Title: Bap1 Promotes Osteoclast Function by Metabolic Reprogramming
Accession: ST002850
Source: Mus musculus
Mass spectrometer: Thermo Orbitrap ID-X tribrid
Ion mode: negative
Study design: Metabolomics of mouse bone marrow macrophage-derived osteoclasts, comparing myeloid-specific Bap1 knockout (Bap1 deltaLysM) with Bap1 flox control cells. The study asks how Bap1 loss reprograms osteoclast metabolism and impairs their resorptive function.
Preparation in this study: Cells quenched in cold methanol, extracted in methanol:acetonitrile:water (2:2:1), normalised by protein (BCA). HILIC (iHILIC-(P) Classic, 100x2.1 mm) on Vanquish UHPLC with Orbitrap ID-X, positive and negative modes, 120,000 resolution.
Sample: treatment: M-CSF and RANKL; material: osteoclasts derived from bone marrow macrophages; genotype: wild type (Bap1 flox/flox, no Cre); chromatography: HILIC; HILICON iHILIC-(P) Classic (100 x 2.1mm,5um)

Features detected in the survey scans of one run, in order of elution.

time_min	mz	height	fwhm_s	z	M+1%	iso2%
2.24	100.926	1.3e3	11	-	-	-
2.27	95.980	3.3e4	20	-	-	-
2.27	391.162	6.2e3	27	-	-	-
2.27	353.183	5.4e3	21	-	-	-
2.27	176.002	4.7e3	14	-	-	-
2.27	272.125	3.9e3	23	-	-	-
2.27	426.690	3.2e3	28	-	-	-
2.27	363.134	2.4e3	20	-	-	-
2.27	283.062	2.4e3	12	-	-	-
2.27	138.987	2.1e3	30	-	-	-
2.27	107.050	2.0e3	44	-	-	-
2.27	468.230	1.8e3	11	-	-	-
2.27	160.949	1.6e3	20	-	-	-
2.27	209.041	1.5e3	7	-	-	-
2.27	156.057	1.4e3	16	-	-	-
2.30	194.906	2.0e4	18	-	-	-
2.30	99.020	1.7e4	14	-	-	-
2.30	256.130	1.4e4	36	-	-	-
2.30	198.954	7.3e3	27	-	-	-
2.30	258.921	6.1e3	18	-	-	-
2.30	253.050	3.7e3	12	-	-	-
2.30	328.046	2.7e3	11	-	-	-
2.30	361.173	2.6e3	32	-	-	-
2.30	195.906	2.4e3	14	-	-	-
2.30	235.954	1.8e3	16	-	-	-
2.30	511.254	1.8e3	21	-	-	-
2.30	227.129	1.7e3	23	-	-	-
2.30	426.200	1.6e3	18	-	-	-
2.33	91.030	2.9e4	49	-	-	-
2.33	189.040	9.6e3	16	-	-	-
2.33	175.018	8.1e3	21	-	-	-
2.33	267.099	7.0e3	16	-	-	-
2.33	255.089	6.7e3	17	-	-	-
2.33	274.105	3.7e3	16	-	-	-
2.33	454.229	2.0e3	18	-	-	-
2.33	173.057	2.0e3	16	-	-	-
2.33	383.194	1.9e3	16	-	-	-
2.33	145.062	1.7e3	11	-	-	-
2.33	552.279	1.4e3	18	-	-	-
2.36	454.233	4.0e3	14	-	-	-
